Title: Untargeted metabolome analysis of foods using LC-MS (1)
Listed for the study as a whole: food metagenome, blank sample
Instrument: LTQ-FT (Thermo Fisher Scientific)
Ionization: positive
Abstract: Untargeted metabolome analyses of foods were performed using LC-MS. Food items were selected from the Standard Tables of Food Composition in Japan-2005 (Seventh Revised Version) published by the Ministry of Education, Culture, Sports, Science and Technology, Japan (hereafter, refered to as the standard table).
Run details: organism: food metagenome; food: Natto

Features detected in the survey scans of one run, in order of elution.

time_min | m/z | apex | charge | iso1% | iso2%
23.04 | 401.287 | 4.2e5 | - | - | -
23.04 | 808.385 | 2.8e5 | - | - | -
23.04 | 729.389 | 2.1e5 | - | - | -
23.04 | 447.708 | 1.8e5 | 2 | 52 | -
23.04 | 522.745 | 1.7e5 | - | - | -
23.04 | 523.178 | 1.6e5 | - | - | -
23.11 | 239.102 | 6.8e5 | - | - | -
23.11 | 247.111 | 3.7e5 | - | - | -
23.11 | 407.159 | 1.6e5 | - | - | -
23.11 | 460.312 | 1.6e5 | - | - | -
23.11 | 519.213 | 1.3e5 | - | - | -
23.17 | 430.229 | 2.0e5 | - | - | -
23.17 | 639.306 | 1.4e5 | - | - | -
23.24 | 590.278 | 8.3e5 | - | - | -
23.24 | 318.202 | 3.9e5 | - | - | -
23.24 | 290.171 | 1.9e5 | - | - | -
23.24 | 505.277 | 1.8e5 | 1 | 45 | -
23.31 | 304.186 | 1.0e6 | 1 | 12 | -
23.31 | 375.223 | 6.3e5 | - | - | -
23.31 | 613.826 | 1.7e5 | - | - | -
23.31 | 715.321 | 1.7e5 | - | - | -
23.37 | 533.220 | 1.0e6 | 1 | 23 | -
23.37 | 433.301 | 6.8e5 | 1 | 27 | -
23.37 | 332.181 | 2.6e5 | - | - | -
23.37 | 252.123 | 2.4e5 | - | - | -
23.37 | 389.239 | 1.4e5 | - | - | -
23.44 | 444.245 | 4.5e5 | 1 | 23 | -
23.44 | 419.287 | 1.9e5 | - | - | -
23.51 | 642.381 | 1.1e6 | 1 | 40 | -
23.51 | 321.694 | 1.1e6 | 2 | 28 | -
23.51 | 646.296 | 1.0e6 | - | - | -
23.51 | 489.231 | 5.1e5 | - | - | -
23.51 | 310.139 | 5.0e5 | - | - | -
23.51 | 323.652 | 4.4e5 | - | - | -
23.51 | 318.165 | 2.3e5 | - | - | -
23.51 | 732.312 | 2.3e5 | - | - | -
23.51 | 447.243 | 2.0e5 | - | - | -
23.51 | 334.160 | 1.6e5 | - | - | -
23.58 | 294.144 | 8.2e5 | - | - | -
23.58 | 733.334 | 6.6e5 | - | - | -
23.58 | 419.214 | 4.0e5 | - | - | -
23.58 | 308.681 | 3.6e5 | - | - | -
23.58 | 836.377 | 3.3e5 | - | - | -
23.58 | 418.692 | 2.6e5 | - | - | -
23.58 | 760.335 | 2.4e5 | - | - | -
23.58 | 320.181 | 2.3e5 | - | - | -
23.64 | 417.234 | 1.0e6 | 1 | 16 | -
23.64 | 497.750 | 7.8e5 | - | - | -
23.64 | 361.208 | 7.3e5 | - | - | -
23.64 | 332.169 | 5.1e5 | - | - | -
23.64 | 616.357 | 4.3e5 | - | - | -
23.64 | 504.338 | 3.4e5 | - | - | -
23.64 | 849.408 | 3.4e5 | - | - | -
23.64 | 726.380 | 3.1e5 | - | - | -
23.64 | 617.277 | 1.7e5 | - | - | -
23.71 | 359.228 | 1.2e6 | 1 | 17 | -
23.71 | 480.256 | 1.1e6 | 1 | 22 | -
23.71 | 424.183 | 7.6e5 | - | - | -
23.71 | 545.293 | 6.2e5 | - | - | -
23.71 | 240.631 | 4.4e5 | - | - | -
23.71 | 490.321 | 3.0e5 | - | - | -
23.71 | 453.268 | 1.6e5 | - | - | -
23.77 | 421.255 | 4.9e5 | - | - | -
23.77 | 211.131 | 2.0e5 | - | - | -
23.83 | 283.128 | 8.6e5 | - | - | -
23.83 | 523.214 | 4.8e5 | - | - | -
23.83 | 433.228 | 4.0e5 | 2 | 49 | -
23.83 | 289.155 | 3.0e5 | - | - | -
23.83 | 350.170 | 2.2e5 | - | - | -
23.83 | 348.176 | 2.1e5 | - | - | -
23.83 | 322.185 | 1.3e5 | - | - | -
23.90 | 318.202 | 1.2e6 | 1 | 14 | -
23.90 | 419.176 | 3.4e5 | - | - | -
23.90 | 566.294 | 2.7e5 | - | - | -
23.90 | 189.123 | 2.2e5 | - | - | -
23.90 | 962.238 | 1.6e5 | - | - | -
23.96 | 863.397 | 6.6e5 | - | - | -
23.96 | 334.197 | 6.4e5 | - | - | -
23.96 | 267.133 | 6.0e5 | - | - | -
23.96 | 233.149 | 5.4e5 | - | - | -
23.96 | 472.240 | 4.2e5 | - | - | -
23.96 | 330.202 | 2.3e5 | - | - | -
23.96 | 715.327 | 1.7e5 | - | - | -
23.96 | 967.411 | 1.5e5 | - | - | -
23.96 | 405.234 | 1.4e5 | - | - | -
24.03 | 304.186 | 3.9e5 | - | - | -
24.03 | 605.786 | 3.8e5 | - | - | -
24.03 | 634.319 | 2.9e5 | - | - | -
24.03 | 272.160 | 2.4e5 | - | - | -
24.03 | 404.194 | 2.3e5 | - | - | -
24.03 | 1015.439 | 2.0e5 | - | - | -
24.09 | 915.482 | 6.8e5 | 1 | 40 | -
24.09 | 203.139 | 5.7e5 | 1 | 12 | -
24.09 | 506.271 | 4.7e5 | - | - | -
24.09 | 544.248 | 4.3e5 | 1 | 42 | -
24.09 | 247.129 | 1.7e5 | - | - | -
24.16 | 332.181 | 3.9e5 | - | - | -
24.16 | 252.123 | 3.9e5 | - | - | -
24.16 | 569.292 | 3.8e5 | 1 | 25 | -
24.16 | 260.160 | 3.4e5 | - | - | -
